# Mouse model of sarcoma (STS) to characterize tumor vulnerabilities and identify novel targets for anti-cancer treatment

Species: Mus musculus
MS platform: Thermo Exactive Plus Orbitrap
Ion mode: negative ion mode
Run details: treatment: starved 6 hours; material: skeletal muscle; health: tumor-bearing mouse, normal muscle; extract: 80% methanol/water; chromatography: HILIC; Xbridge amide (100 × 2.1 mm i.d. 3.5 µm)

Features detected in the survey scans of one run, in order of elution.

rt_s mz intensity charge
580 488.782 6.0e3 -
581 145.062 3.0e4 -
581 114.056 2.7e4 -
581 256.938 2.6e4 -
581 342.826 1.5e4 -
581 226.103 1.3e4 -
581 201.015 1.2e4 -
581 114.926 1.1e4 -
581 165.041 8.4e3 -
581 300.193 8.2e3 -
582 426.023 1.7e5 -
582 338.989 1.3e5 -
582 116.960 5.6e4 -
582 158.970 4.0e4 -
582 192.018 1.8e4 -
582 254.959 1.6e4 -
582 126.003 1.6e4 -
582 222.886 1.5e4 -
582 432.816 1.3e4 -
582 255.075 1.1e4 -
582 280.900 1.1e4 -
582 154.916 7.4e3 -
582 116.979 7.1e3 -
582 154.056 6.7e3 -
582 296.857 6.6e3 -
582 174.985 6.5e3 -
584 174.947 5.1e4 -
584 150.947 3.7e4 -
584 625.189 3.6e4 1
584 260.026 2.6e4 -
584 236.861 1.7e4 -
584 214.928 1.5e4 -
584 272.970 1.2e4 -
584 442.018 1.2e4 -
584 168.043 1.1e4 -
584 146.046 1.0e4 -
584 242.080 9.7e3 -
584 376.946 9.6e3 -
584 198.906 5.6e3 -
585 276.854 1.4e4 -
585 232.903 8.7e3 -
585 154.975 8.6e3 -
587 113.025 3.3e4 -
587 168.078 2.2e4 -
587 427.027 1.9e4 -
587 261.027 8.1e3 -
587 118.051 7.3e3 -
587 148.044 7.1e3 -
588 296.083 2.1e4 -
588 172.917 9.3e3 -
588 256.864 8.9e3 -
588 397.131 6.3e3 -
590 356.104 2.6e4 -
590 382.819 1.2e4 -
592 176.988 5.9e3 -
592 307.152 5.5e3 -
593 238.889 9.8e3 -
595 132.982 1.3e5 -
595 194.937 1.9e4 -
596 130.051 1.0e4 -
598 339.993 1.0e4 -
599 587.980 1.2e4 -
602 141.011 1.9e4 -
605 211.084 1.8e4 -
609 130.062 2.1e4 -
609 410.825 9.7e3 -
612 210.959 1.7e4 -
612 334.897 1.1e4 -
612 109.041 7.3e3 -
612 386.848 6.7e3 -
613 359.160 6.3e4 1
613 252.970 2.5e4 -
613 285.123 1.7e4 -
613 141.012 1.6e4 -
613 214.049 1.5e4 -
613 361.139 1.3e4 -
613 168.949 1.1e4 -
613 196.038 1.0e4 -
613 450.817 6.4e3 -
617 219.135 8.3e3 -
617 187.109 5.7e3 -
618 152.927 6.9e3 -
620 394.850 6.6e3 -
621 134.961 7.1e3 -
623 344.854 7.7e3 -
624 201.088 1.5e4 -
624 326.170 7.9e3 -
626 230.151 2.0e5 1
626 304.188 1.9e5 1
626 201.136 4.6e4 1
626 244.167 4.1e4 -
626 306.167 1.5e4 -
626 290.173 9.7e3 -
626 214.120 8.8e3 -
626 264.909 7.3e3 -
626 342.144 6.3e3 -
627 296.162 1.3e4 -
627 157.098 6.6e3 -
627 417.236 5.6e3 -
629 216.136 1.5e5 1
629 415.257 5.7e4 1
629 202.120 3.2e4 -
629 341.220 6.3e3 -
630 141.012 1.8e4 -
630 150.938 7.1e3 -
630 211.107 6.5e3 -
630 355.236 6.0e3 -
632 189.125 1.1e5 1
633 253.131 8.7e3 -
635 159.114 1.2e5 1
635 114.936 2.9e4 -
636 143.083 3.4e4 -
636 243.076 2.9e4 -
636 244.142 2.5e4 -
636 299.171 1.9e4 -
636 201.065 9.8e3 -
636 141.067 9.5e3 -
636 307.029 8.9e3 -
636 357.027 7.5e3 -
636 267.037 7.2e3 -
636 258.157 6.7e3 -
636 285.039 6.5e3 -
636 112.041 6.3e3 -
636 263.068 5.8e3 -
636 287.039 5.5e3 -
638 227.102 2.1e5 1
638 313.186 1.3e5 1
638 185.091 8.0e4 1
638 229.081 3.9e4 -
638 265.057 2.6e4 -
638 287.110 2.5e4 1
638 203.057 2.4e4 -
638 303.088 1.9e4 -
638 199.070 1.8e4 -
638 181.059 1.7e4 -
638 261.077 1.6e4 -
638 219.067 1.5e4 -
638 134.018 1.3e4 -
638 329.160 1.3e4 -
638 128.072 1.1e4 -
638 245.055 1.1e4 -
638 125.036 1.1e4 -
638 203.089 1.0e4 -
638 251.063 9.5e3 -
638 373.002 7.7e3 -
639 247.167 4.0e4 1
639 213.086 2.6e4 -
639 245.099 1.7e4 -
639 147.066 1.3e4 -
639 267.094 1.3e4 -
639 147.030 1.2e4 -
639 291.055 9.3e3 -
639 205.054 6.9e3 -
639 187.145 6.3e3 -
640 319.064 2.7e4 -
640 173.129 2.4e4 -
640 242.126 1.6e4 -
640 216.992 1.2e4 -
640 145.087 9.4e3 -
640 150.042 9.4e3 -
640 155.046 8.9e3 -
640 178.945 8.1e3 -
640 175.061 8.0e3 -
640 215.024 6.4e3 -
642 133.014 2.6e5 -
642 166.984 2.3e5 1
642 111.020 8.4e4 -
642 230.076 7.2e4 1
642 345.215 6.8e4 1
642 115.004 3.1e4 -
642 191.020 2.8e4 -
642 195.051 2.6e4 -
642 161.093 2.4e4 -
642 129.019 1.6e4 -
642 271.082 1.3e4 -
642 309.171 1.2e4 -
642 126.056 1.2e4 -
642 148.973 1.1e4 -
642 145.117 9.4e3 -
642 187.062 8.9e3 -
642 239.040 8.8e3 -
642 317.025 7.4e3 -
642 367.197 6.4e3 -
643 323.147 1.1e5 1
643 156.078 8.6e4 1
643 155.010 6.9e4 1
643 178.060 4.7e4 -
643 341.193 3.7e4 1
643 174.102 3.7e4 -
643 145.093 3.2e4 -
643 187.120 2.5e4 -
643 211.061 1.6e4 -
643 176.949 1.2e4 -
643 184.995 1.0e4 -
643 119.035 9.1e3 -
643 313.090 8.2e3 -
643 241.092 7.2e3 -
643 232.925 7.1e3 -
643 160.912 6.1e3 -
643 194.034 5.9e3 -
